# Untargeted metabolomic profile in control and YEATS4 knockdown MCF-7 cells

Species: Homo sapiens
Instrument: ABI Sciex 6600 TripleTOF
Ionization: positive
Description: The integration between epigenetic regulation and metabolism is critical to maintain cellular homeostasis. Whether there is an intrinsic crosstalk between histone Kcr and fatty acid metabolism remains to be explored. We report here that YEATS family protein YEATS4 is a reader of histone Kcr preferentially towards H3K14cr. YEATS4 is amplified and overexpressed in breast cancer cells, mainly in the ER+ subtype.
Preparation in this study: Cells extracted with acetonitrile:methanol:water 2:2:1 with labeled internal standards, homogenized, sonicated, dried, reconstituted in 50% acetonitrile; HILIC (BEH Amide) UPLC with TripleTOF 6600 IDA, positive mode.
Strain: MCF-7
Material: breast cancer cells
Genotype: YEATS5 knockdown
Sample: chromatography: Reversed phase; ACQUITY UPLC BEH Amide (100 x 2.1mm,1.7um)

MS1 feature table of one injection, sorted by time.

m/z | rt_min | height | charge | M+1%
217.115 | 6.88 | 3.1e3 | - | -
452.061 | 6.88 | 2.7e3 | - | -
529.241 | 6.88 | 2.6e3 | - | -
468.113 | 6.88 | 2.4e3 | - | -
250.102 | 6.88 | 2.4e3 | - | -
531.159 | 6.88 | 2.0e3 | - | -
329.018 | 6.88 | 1.7e3 | - | -
679.153 | 6.88 | 1.5e3 | - | -
182.064 | 6.88 | 1.4e3 | - | -
573.237 | 6.88 | 1.4e3 | - | -
358.135 | 6.89 | 4.1e3 | - | -
347.181 | 6.89 | 2.9e3 | - | -
756.422 | 6.89 | 2.6e3 | 2 | 99
342.179 | 6.89 | 2.3e3 | - | -
561.328 | 6.89 | 2.0e3 | - | -
171.099 | 6.89 | 1.9e3 | - | -
682.154 | 6.89 | 1.8e3 | - | -
952.500 | 6.89 | 1.7e3 | - | -
362.169 | 6.89 | 1.6e3 | - | -
595.315 | 6.89 | 1.5e3 | - | -
385.144 | 6.89 | 1.3e3 | - | -
330.085 | 6.90 | 6.9e3 | 1 | 19
456.227 | 6.90 | 3.2e3 | - | -
218.157 | 6.90 | 2.7e3 | - | -
404.230 | 6.90 | 2.5e3 | - | -
586.356 | 6.90 | 2.5e3 | - | -
374.112 | 6.90 | 1.9e3 | - | -
1015.078 | 6.90 | 1.5e3 | - | -
273.130 | 6.90 | 1.5e3 | - | -
288.130 | 6.90 | 1.3e3 | - | -
460.259 | 6.92 | 1.2e4 | - | -
874.493 | 6.92 | 5.5e3 | 1 | 54
448.235 | 6.92 | 3.6e3 | - | -
438.249 | 6.92 | 2.2e3 | - | -
472.258 | 6.92 | 1.8e3 | - | -
994.779 | 6.92 | 1.7e3 | - | -
988.197 | 6.93 | 3.3e3 | 1 | 42
1010.178 | 6.93 | 2.2e3 | - | -
995.030 | 6.93 | 1.5e3 | - | -
778.402 | 6.93 | 1.3e3 | 2 | 73
363.211 | 6.94 | 2.2e3 | - | -
268.113 | 6.94 | 2.0e3 | - | -
347.038 | 6.95 | 1.3e4 | - | -
180.094 | 6.95 | 1.2e4 | - | -
559.129 | 6.95 | 9.3e3 | 1 | 21
97.031 | 6.95 | 8.2e3 | - | -
649.106 | 6.95 | 7.8e3 | 1 | 23
132.081 | 6.95 | 6.8e3 | - | -
315.071 | 6.95 | 4.5e3 | - | -
195.011 | 6.95 | 4.2e3 | - | -
114.069 | 6.95 | 3.9e3 | - | -
671.089 | 6.95 | 3.6e3 | - | -
216.022 | 6.95 | 3.2e3 | - | -
407.789 | 6.95 | 2.9e3 | 2 | 50
363.004 | 6.95 | 2.8e3 | - | -
558.082 | 6.95 | 2.4e3 | - | -
194.039 | 6.95 | 2.4e3 | - | -
519.146 | 6.95 | 2.0e3 | - | -
821.139 | 6.95 | 1.7e3 | 3 | 207
390.214 | 6.95 | 1.6e3 | - | -
619.096 | 6.95 | 1.6e3 | - | -
303.189 | 6.95 | 1.6e3 | - | -
341.108 | 6.95 | 1.5e3 | - | -
432.236 | 6.95 | 1.5e3 | - | -
875.192 | 6.95 | 1.5e3 | - | -
261.167 | 6.95 | 1.4e3 | - | -
511.117 | 6.96 | 1.2e4 | 1 | 19
378.086 | 6.96 | 8.1e3 | - | -
264.049 | 6.96 | 6.9e3 | - | -
360.074 | 6.96 | 6.1e3 | - | -
227.075 | 6.96 | 2.5e3 | - | -
813.188 | 6.96 | 2.2e3 | - | -
502.269 | 6.96 | 1.8e3 | - | -
593.113 | 6.96 | 1.7e3 | - | -
579.328 | 6.96 | 1.7e3 | 2 | 67
498.760 | 6.96 | 1.7e3 | - | -
343.067 | 6.97 | 1.3e4 | 1 | 12
420.180 | 6.97 | 9.6e3 | 1 | 19
287.098 | 6.97 | 8.6e3 | - | -
570.161 | 6.97 | 7.1e3 | - | -
158.050 | 6.97 | 6.9e3 | - | -
274.102 | 6.97 | 6.1e3 | 1 | 16
269.087 | 6.97 | 4.2e3 | - | -
292.114 | 6.97 | 4.0e3 | - | -
535.246 | 6.97 | 3.7e3 | - | -
637.163 | 6.97 | 3.1e3 | - | -
983.024 | 6.97 | 2.9e3 | 2 | 110
314.096 | 6.97 | 2.3e3 | - | -
857.724 | 6.97 | 1.9e3 | 2 | 94
380.090 | 6.97 | 1.7e3 | - | -
612.207 | 6.97 | 1.4e3 | - | -
589.068 | 6.99 | 1.3e4 | - | -
567.084 | 6.99 | 1.1e4 | - | -
310.100 | 6.99 | 7.9e3 | - | -
729.077 | 6.99 | 7.4e3 | 1 | 29
546.225 | 6.99 | 4.0e3 | 1 | 24
809.048 | 6.99 | 4.0e3 | - | -
605.035 | 6.99 | 3.3e3 | - | -
913.119 | 6.99 | 2.5e3 | - | -
857.470 | 6.99 | 1.6e3 | 2 | 166
